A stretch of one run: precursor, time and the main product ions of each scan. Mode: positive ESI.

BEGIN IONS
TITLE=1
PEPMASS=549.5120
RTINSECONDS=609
533.1643 15
531.1519 5
507.2706 9
506.2591 28
505.2354 100
488.2867 3
487.1731 4
465.2736 7
464.2300 10
463.1465 33
445.1619 5
421.1898 3
419.1510 6
403.1881 6
393.0866 4
377.1142 4
307.1780 3
293.0530 4
END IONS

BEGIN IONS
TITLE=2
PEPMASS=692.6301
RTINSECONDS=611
675.3016 53
674.3940 100
674.0089 37
673.2239 80
672.5472 17
571.4222 44
493.2096 21
457.2328 19
437.1683 42
436.1978 93
321.1605 20
318.2360 36
317.1489 21
300.2660 29
277.1131 41
255.2162 17
237.1556 20
221.0597 19
END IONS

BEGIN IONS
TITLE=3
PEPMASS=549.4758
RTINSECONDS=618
534.2676 20
533.2266 100
532.3461 4
531.2738 8
530.1519 6
518.1641 4
506.1562 5
505.2182 22
504.2259 10
493.2062 12
487.1109 3
463.1657 4
447.2648 4
439.2469 7
419.2128 10
403.1016 5
343.2161 9
188.9703 4
END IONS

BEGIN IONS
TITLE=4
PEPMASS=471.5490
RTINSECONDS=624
455.2782 6
454.2346 17
453.2595 27
452.3122 8
444.3126 32
443.3037 100
435.3124 6
427.2183 11
426.3542 7
425.3542 15
413.2323 7
411.2979 8
407.2923 8
373.1919 7
359.1702 7
337.1900 7
305.1367 6
287.1547 6
END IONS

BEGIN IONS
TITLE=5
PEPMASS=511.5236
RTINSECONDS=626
501.1635 19
495.2775 79
493.2464 70
492.1925 26
491.2534 24
480.2964 24
474.2671 16
467.2736 28
465.1629 18
462.2076 21
451.9559 17
451.2560 17
449.2638 44
447.1624 21
425.2436 15
422.9315 16
378.3358 26
377.2953 100
END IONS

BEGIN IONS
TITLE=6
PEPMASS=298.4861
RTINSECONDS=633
281.3270 27
281.1165 17
280.0854 40
279.1220 100
278.1069 30
269.0569 18
268.3035 24
261.2094 16
258.2263 41
256.1155 23
251.0770 16
242.8972 16
241.1469 24
239.1741 33
238.0214 16
236.2040 15
158.1111 53
107.1156 22
END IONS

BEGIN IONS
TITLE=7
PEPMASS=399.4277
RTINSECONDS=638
383.1481 4
382.2388 25
381.1897 100
364.2241 12
363.1953 34
354.2157 15
353.2119 54
345.1676 2
340.1830 6
339.1844 21
337.1988 5
335.2224 8
317.2339 4
311.1561 3
307.2108 7
293.1767 6
279.1547 3
203.1474 3
END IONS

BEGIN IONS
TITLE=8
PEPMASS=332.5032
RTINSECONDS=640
313.1744 19
303.0219 4
287.3230 5
278.1470 3
276.1473 4
272.1346 6
271.1556 16
254.1156 7
245.0826 10
241.2133 9
240.2194 100
223.0718 4
215.0353 4
209.0844 3
192.0995 5
183.1470 4
160.9837 4
139.0222 3
END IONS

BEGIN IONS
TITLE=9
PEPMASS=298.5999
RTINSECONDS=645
274.7380 71
271.0433 4
270.2723 23
241.2392 25
240.1152 42
227.0203 16
189.0851 20
187.1155 98
166.9902 47
149.1782 100
END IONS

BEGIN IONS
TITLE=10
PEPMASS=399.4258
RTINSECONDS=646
382.2097 18
381.1855 100
380.2125 8
364.2229 10
363.1815 26
354.2068 7
353.2119 37
352.1607 6
340.1984 12
339.2537 46
337.1987 6
335.2041 5
317.1426 8
311.1999 5
310.2993 7
299.1276 5
293.1921 7
265.1503 5
END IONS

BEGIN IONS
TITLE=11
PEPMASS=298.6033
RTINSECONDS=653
281.3337 11
280.1761 10
279.0907 100
268.0218 41
256.2404 13
251.1786 12
235.0516 5
200.9898 7
199.1048 10
183.1779 8
116.1468 16
END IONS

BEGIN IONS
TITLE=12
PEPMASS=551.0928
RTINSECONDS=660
535.2263 12
534.2700 32
533.2332 100
493.1279 14
467.1943 24
465.2220 23
442.0991 11
440.2105 12
439.1549 58
437.2365 21
425.2117 21
421.2246 26
393.1149 20
383.0780 29
343.1714 12
294.1161 36
237.0622 10
236.1108 57
END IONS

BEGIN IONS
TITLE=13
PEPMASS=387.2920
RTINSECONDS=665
370.2125 24
369.2628 100
367.2480 3
352.2576 4
351.2721 12
341.2982 3
327.2661 4
325.2333 2
309.2465 3
255.2269 2
245.1637 3
177.0804 2
END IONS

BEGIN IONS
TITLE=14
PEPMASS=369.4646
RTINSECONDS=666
352.2139 21
351.2138 100
341.2569 13
339.1948 4
334.2204 5
333.2263 21
324.3426 9
323.2654 20
310.2557 6
309.2374 19
307.2213 5
271.1824 6
255.1804 6
241.1300 5
231.1299 7
203.1514 5
171.1597 5
123.1258 5
END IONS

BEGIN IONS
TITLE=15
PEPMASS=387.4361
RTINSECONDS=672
370.2441 21
369.2451 100
352.3065 3
351.2398 13
342.2755 3
341.2473 9
333.2528 3
327.2496 7
325.2022 2
323.2665 2
309.2156 5
269.2279 5
231.1823 8
219.1412 3
END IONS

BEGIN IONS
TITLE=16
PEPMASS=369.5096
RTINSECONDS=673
352.2243 24
351.2292 100
341.3081 7
339.2311 7
334.2061 6
333.2277 18
324.2549 4
323.2430 12
321.2277 5
313.1858 5
310.1929 6
309.2430 20
267.1622 5
255.1715 6
245.1375 5
231.0913 8
219.1427 10
151.1300 5
END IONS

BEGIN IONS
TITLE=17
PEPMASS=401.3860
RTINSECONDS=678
384.2121 25
383.1989 100
382.2533 5
366.2168 9
365.2421 13
356.2443 9
355.2409 38
347.2379 3
342.2252 3
341.2062 13
337.2467 2
295.2259 3
END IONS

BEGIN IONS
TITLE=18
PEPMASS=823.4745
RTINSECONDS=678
749.2406 3
724.1472 3
671.4282 2
621.1945 4
424.2163 18
423.1897 100
422.2211 4
421.1896 13
323.2092 2
END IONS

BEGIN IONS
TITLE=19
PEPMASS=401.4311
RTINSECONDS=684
384.2074 26
383.2210 100
381.2525 3
366.1939 5
365.2253 15
356.2413 14
355.2301 57
342.2521 6
341.2527 17
339.2330 2
337.2502 3
319.2433 3
283.3074 2
205.0831 2
END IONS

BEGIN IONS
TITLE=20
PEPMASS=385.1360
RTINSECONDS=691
368.1980 17
367.1908 100
366.1817 5
365.2174 22
357.2358 3
355.2339 4
349.2416 12
341.1854 6
340.2921 3
339.2068 12
337.2081 6
325.2478 6
324.3225 5
321.1715 4
311.2357 6
307.1856 4
297.1673 4
217.1281 3
END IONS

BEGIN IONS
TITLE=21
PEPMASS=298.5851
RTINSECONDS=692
281.2713 62
279.2817 100
279.0062 32
278.1467 26
269.1491 66
268.2406 29
264.9913 28
263.3090 50
251.1820 40
238.1466 52
227.1213 47
201.1774 71
198.0060 30
189.0532 50
187.1789 86
149.1379 54
121.0531 31
107.1466 50
END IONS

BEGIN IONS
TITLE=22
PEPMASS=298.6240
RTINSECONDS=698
281.1437 26
280.9465 30
279.2998 100
270.1826 32
268.2716 38
241.0697 48
238.1152 24
235.0217 20
224.0843 42
186.2113 60
178.0840 23
177.1467 32
175.1156 47
166.0532 41
165.1154 22
159.0724 39
147.1769 33
109.0218 61
END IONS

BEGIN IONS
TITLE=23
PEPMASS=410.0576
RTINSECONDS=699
393.2324 15
392.2350 59
369.2405 40
368.2744 19
352.2233 21
351.2485 100
350.2752 9
341.1832 5
339.2347 11
334.2676 12
333.2160 48
327.2472 6
323.2310 13
312.2274 7
309.1815 7
295.2080 11
244.1626 8
175.1847 5
END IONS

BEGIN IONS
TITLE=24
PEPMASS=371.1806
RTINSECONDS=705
354.2622 22
353.2401 87
343.2662 8
335.2343 17
326.3272 20
325.2896 100
301.1954 7
275.1662 21
269.1201 8
261.1948 23
257.1448 11
247.1324 31
229.1690 14
215.1764 11
205.1179 7
201.0762 8
187.1031 8
173.1106 7
END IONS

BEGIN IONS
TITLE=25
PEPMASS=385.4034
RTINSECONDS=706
368.2229 30
367.2364 100
350.2383 3
349.2354 10
341.2432 4
340.2599 4
339.2425 11
331.2019 2
325.2409 4
321.2332 3
311.1832 3
307.2420 4
297.1863 5
229.1135 3
END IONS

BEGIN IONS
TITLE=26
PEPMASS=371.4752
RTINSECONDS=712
355.0547 8
354.2619 24
353.2188 100
352.2418 18
335.2917 30
326.1883 8
325.2407 57
297.2288 11
283.1033 8
269.1725 8
268.1942 15
261.1361 12
257.2023 16
255.2343 8
247.1230 12
229.1299 8
215.1152 8
201.1510 10
END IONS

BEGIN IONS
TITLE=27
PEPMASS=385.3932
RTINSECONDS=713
368.2519 22
367.2198 100
366.1524 2
350.2166 2
349.2176 11
341.2426 3
340.2808 3
339.2318 6
325.2209 4
321.2250 4
307.2282 4
END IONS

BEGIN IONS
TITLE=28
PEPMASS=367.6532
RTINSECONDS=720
350.1965 21
349.1949 100
331.2184 27
321.2179 36
308.1989 13
307.2291 62
305.2193 31
297.1411 14
279.1110 15
277.1166 10
251.1766 12
239.1853 14
223.1281 12
213.1414 9
211.1515 9
201.1310 11
187.1127 12
123.1665 18
END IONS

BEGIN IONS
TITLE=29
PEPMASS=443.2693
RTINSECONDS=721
426.2478 17
425.2209 54
424.2158 32
423.2858 100
421.0585 11
413.2289 16
407.1520 31
406.3385 17
405.2404 34
395.1704 21
385.1525 14
381.2062 19
343.1279 15
313.1474 13
283.2021 26
261.1112 28
191.1048 13
185.0519 12
END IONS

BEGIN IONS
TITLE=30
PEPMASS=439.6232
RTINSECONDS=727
423.2938 19
422.3510 27
421.3780 40
418.1111 25
405.3489 15
403.3478 33
397.2276 54
379.3653 18
361.2473 14
310.1908 15
309.2049 28
301.1893 12
287.1509 100
283.1479 17
269.1547 31
251.1901 18
227.1165 14
203.1942 24
END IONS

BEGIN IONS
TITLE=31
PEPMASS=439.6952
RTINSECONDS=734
423.3609 27
422.3311 34
421.2818 100
419.1194 16
418.0804 26
409.1644 18
405.1443 14
404.2103 11
403.3203 16
397.3046 13
311.2263 38
301.1741 14
287.2150 29
283.2887 21
269.1796 11
243.2403 12
239.1607 11
157.0699 11
END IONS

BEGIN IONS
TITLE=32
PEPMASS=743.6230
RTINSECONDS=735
726.3237 21
725.5430 9
725.3107 37
724.4922 44
723.3078 9
707.2181 11
697.2644 13
680.1507 12
602.4556 8
601.4537 15
367.2079 27
364.1911 18
363.1803 100
345.1892 33
318.1426 13
317.1362 71
289.2001 8
275.1166 20
END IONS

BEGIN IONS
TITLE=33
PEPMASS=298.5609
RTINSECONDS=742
279.1663 100
270.2119 89
263.2418 39
254.2121 58
245.2405 87
243.1235 62
241.0638 48
226.1466 42
225.1782 42
199.0220 96
191.1472 61
187.1782 50
174.9305 45
147.1471 50
141.0534 36
133.0839 47
117.0217 55
111.1272 40
END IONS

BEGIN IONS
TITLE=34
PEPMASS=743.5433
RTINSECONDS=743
726.3318 19
725.2549 94
724.4823 30
724.2021 27
723.4884 29
723.0845 17
699.4670 20
697.3075 35
679.3802 17
602.4692 32
601.4626 82
364.1702 30
363.1756 100
345.1407 55
335.2184 19
317.1778 80
275.1280 18
257.1506 17
END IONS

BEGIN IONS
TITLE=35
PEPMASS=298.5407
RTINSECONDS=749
291.3652 50
281.2122 67
263.1472 40
255.0217 59
247.1792 34
238.1469 55
237.1153 100
236.0846 85
216.8329 35
214.9898 94
205.0532 87
189.2354 70
173.1464 45
164.2094 43
161.1783 31
158.9906 97
END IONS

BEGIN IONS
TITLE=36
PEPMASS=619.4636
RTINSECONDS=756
617.3609 15
603.2023 20
602.2297 30
601.4806 33
601.1837 84
600.2506 15
597.1830 9
577.0918 10
574.9614 18
572.4521 10
535.2859 10
501.3603 19
500.3238 26
499.3232 100
485.1898 13
480.3345 12
479.3018 38
437.2177 33
END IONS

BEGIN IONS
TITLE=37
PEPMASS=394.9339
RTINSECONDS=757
393.2635 11
379.2093 13
377.2723 100
376.2272 13
375.2147 43
349.2189 11
335.2385 14
313.1793 15
311.1798 11
291.9354 14
268.0591 15
252.2717 22
251.1047 12
241.0391 24
204.0844 11
194.0529 10
183.0303 11
173.0709 15
END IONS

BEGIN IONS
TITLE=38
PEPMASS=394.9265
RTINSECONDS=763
377.2922 39
377.0443 92
376.2029 96
375.2433 100
365.0573 40
349.1943 55
335.1814 45
324.2688 43
291.1039 39
281.2265 34
269.1381 74
268.0536 35
263.0273 35
254.9905 32
241.1421 29
229.1093 57
199.1641 37
195.0976 40
END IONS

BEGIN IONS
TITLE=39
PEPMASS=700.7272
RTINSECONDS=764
684.5329 3
684.2508 2
683.4523 43
682.4655 100
681.4991 7
670.4264 3
666.4182 2
665.4106 3
664.2592 3
653.4947 3
646.4542 4
580.2093 2
446.3247 3
428.2144 2
329.2232 3
328.2959 16
310.2982 3
300.3356 5
END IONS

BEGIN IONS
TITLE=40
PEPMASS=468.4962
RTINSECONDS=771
464.9770 27
452.2978 39
451.2390 94
450.3670 49
449.3611 100
448.4140 57
425.3009 24
422.2602 39
421.2434 28
355.0979 30
283.1379 67
231.1829 26
230.1356 25
215.1742 35
203.1398 45
161.0581 38
149.0583 25
145.0529 35
END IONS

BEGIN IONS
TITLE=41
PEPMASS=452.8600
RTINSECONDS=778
314.3014 6
313.3781 100
311.3216 9
310.3838 52
184.1263 16
172.2024 37
170.1426 9
END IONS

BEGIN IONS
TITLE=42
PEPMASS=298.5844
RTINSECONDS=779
281.0220 41
280.2635 48
279.2883 100
265.3344 51
261.2722 25
256.2407 32
253.1159 78
227.0221 34
223.1909 19
220.1469 50
213.1326 28
200.9735 27
186.0844 36
180.8030 21
175.0842 23
170.9480 60
159.0867 49
149.1159 18
END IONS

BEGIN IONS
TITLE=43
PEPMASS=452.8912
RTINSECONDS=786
436.2628 3
435.5153 3
435.2417 7
434.8008 3
433.1067 5
432.6574 6
413.1846 12
411.2273 12
325.1301 5
313.3579 22
312.3802 100
311.0531 3
310.3807 9
309.1340 15
295.1204 6
239.0743 4
184.2318 6
172.1808 5
END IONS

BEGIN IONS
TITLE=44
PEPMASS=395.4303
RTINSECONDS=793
381.9601 18
377.2035 29
376.0155 15
375.7206 22
375.4624 20
374.8450 46
373.7462 72
373.0464 100
372.7476 46
372.4412 50
371.3457 33
363.3661 29
355.2104 19
354.1245 56
353.8358 18
297.1156 13
242.8098 16
160.0845 15
END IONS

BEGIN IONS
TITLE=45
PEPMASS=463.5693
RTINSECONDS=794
460.3715 5
447.2336 10
446.2610 19
445.4291 5
445.2351 35
444.2427 8
430.2371 3
420.3994 3
416.7950 3
403.4153 4
401.3631 3
395.1725 6
389.3656 4
373.1975 6
356.2207 17
355.1654 100
337.1286 8
307.1632 4
END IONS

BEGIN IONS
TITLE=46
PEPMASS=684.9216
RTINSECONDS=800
668.4521 13
667.4807 39
666.5118 100
650.4637 11
649.4874 37
648.4595 88
630.4736 11
429.3294 8
428.2879 32
410.2684 16
392.2616 15
390.2904 5
367.1682 9
349.3070 8
328.2843 32
310.2738 8
300.2899 13
282.3021 6
END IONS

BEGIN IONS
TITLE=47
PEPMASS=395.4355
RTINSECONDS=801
378.2954 25
377.1748 100
376.2497 24
375.2852 32
374.2032 28
373.2682 20
372.9072 26
372.1013 26
351.1733 20
337.2043 19
332.7741 21
311.0864 24
308.3307 24
269.0201 41
268.1199 41
239.1040 22
201.1029 20
187.0900 21
END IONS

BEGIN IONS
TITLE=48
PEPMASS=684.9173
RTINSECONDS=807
668.5703 12
667.5165 36
666.5168 100
665.2177 6
649.4905 33
648.5200 69
630.4540 6
523.2388 6
430.0480 6
429.2919 6
429.0314 14
428.2635 26
410.2326 6
367.2659 8
349.2164 8
328.2680 25
300.2836 12
265.2707 6
END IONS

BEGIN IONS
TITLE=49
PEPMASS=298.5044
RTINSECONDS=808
284.7709 37
281.1568 62
280.8964 56
279.1810 66
275.1763 36
270.2167 36
263.2094 65
256.8029 43
254.2406 59
220.1149 41
213.1179 55
203.2206 75
199.0834 95
185.0900 48
159.1167 100
158.1910 87
145.0378 64
130.9542 44
END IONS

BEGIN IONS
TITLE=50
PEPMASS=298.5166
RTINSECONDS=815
295.9594 98
281.2434 59
280.0857 27
279.3032 46
278.1465 32
234.8969 100
213.1473 79
202.0206 35
201.2092 31
199.0527 50
173.0842 33
168.2095 59
165.1156 62
163.0539 49
127.0534 37
117.0531 81
116.1008 96
105.0179 37
END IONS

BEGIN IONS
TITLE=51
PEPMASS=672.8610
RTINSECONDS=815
657.3972 2
656.5611 6
655.6610 11
655.4518 28
654.5528 84
653.5488 5
637.5352 17
636.5740 26
617.2161 2
485.3655 4
417.4045 28
416.3448 100
400.3512 5
399.3508 3
398.2958 5
375.2650 4
374.3501 21
300.2187 7
END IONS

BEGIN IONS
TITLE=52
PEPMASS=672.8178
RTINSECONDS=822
655.5317 43
654.5699 83
653.7947 6
653.4380 20
637.5286 8
636.4958 14
633.4734 7
633.2888 7
611.3459 9
601.4592 6
571.3229 9
555.3147 7
545.3052 9
459.2098 7
417.3545 27
416.3148 100
398.3008 9
374.2485 8
END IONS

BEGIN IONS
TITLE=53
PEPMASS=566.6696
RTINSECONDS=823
551.2772 19
550.2737 7
548.4501 7
507.9280 9
507.1711 11
452.2405 7
449.2618 9
412.9575 11
389.2140 10
388.7157 11
388.1937 46
387.7219 50
387.2104 92
357.2323 7
342.1960 15
341.2901 100
282.2094 7
254.1468 9
END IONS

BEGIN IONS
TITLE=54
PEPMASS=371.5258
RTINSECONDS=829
354.2650 21
353.2408 100
336.2401 4
335.2212 8
325.3960 4
312.1803 9
311.2183 39
309.1880 6
257.1926 18
233.1148 18
221.0996 20
219.1002 9
203.1369 5
187.1742 6
173.1286 10
165.0895 5
161.1147 10
137.1692 6
END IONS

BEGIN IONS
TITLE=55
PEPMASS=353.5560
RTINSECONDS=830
336.2297 26
335.2129 100
326.2917 4
325.2527 27
311.2437 6
271.1509 5
269.2526 4
259.1340 5
255.2125 9
253.1448 4
244.1444 6
243.1653 24
241.1471 4
203.1663 3
201.1784 5
199.1048 6
197.0096 4
137.1011 4
END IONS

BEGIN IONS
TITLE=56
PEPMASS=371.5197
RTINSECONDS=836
354.9972 16
354.2260 27
353.2343 100
335.2252 8
325.2807 11
324.3268 12
311.2513 45
309.2036 7
257.1424 21
255.1780 8
233.1338 24
221.1681 26
219.1307 10
187.1162 9
173.1017 9
161.1302 9
137.1388 8
123.1407 7
END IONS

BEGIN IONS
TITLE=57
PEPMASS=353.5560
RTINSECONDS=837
337.2664 4
336.3179 11
335.2170 100
325.2654 20
311.2430 6
309.2459 6
279.2720 5
259.1712 7
257.1804 5
255.1340 7
243.1266 25
241.1522 4
239.2578 6
229.1575 6
197.1375 7
189.0841 5
173.1308 4
163.1685 8
END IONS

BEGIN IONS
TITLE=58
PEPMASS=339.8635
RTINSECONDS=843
283.2062 41
269.1540 37
243.1415 100
231.2067 51
229.1756 38
217.2635 51
215.1593 58
203.0772 28
201.1234 60
191.2216 34
189.1369 37
175.1154 29
173.1030 27
163.1519 40
161.1442 25
149.1796 31
135.0515 24
123.1272 26
END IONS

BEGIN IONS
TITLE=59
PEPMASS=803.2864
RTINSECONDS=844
785.4173 8
783.3613 13
773.3777 17
772.3553 16
771.3765 23
760.3724 37
759.4105 100
758.4187 48
757.3984 88
739.3920 8
730.3964 12
729.3736 31
728.3394 8
727.4210 26
598.1809 16
597.1542 32
554.1350 8
553.1500 25
END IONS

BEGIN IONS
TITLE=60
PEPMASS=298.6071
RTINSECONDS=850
281.1175 31
279.1319 100
261.2717 21
257.1472 10
256.3031 17
235.9906 10
227.9596 19
227.0842 8
210.1153 13
186.2407 12
177.1146 4
159.9590 5
156.8654 7
END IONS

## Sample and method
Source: Fungi
MS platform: amaZon X
Preparation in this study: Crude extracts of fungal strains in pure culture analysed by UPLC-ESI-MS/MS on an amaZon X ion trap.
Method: UPLC-ESI-MS/MS, amaZon X
Setting: root endosphere isolate
Material: crude extract of pure fungal culture
Title: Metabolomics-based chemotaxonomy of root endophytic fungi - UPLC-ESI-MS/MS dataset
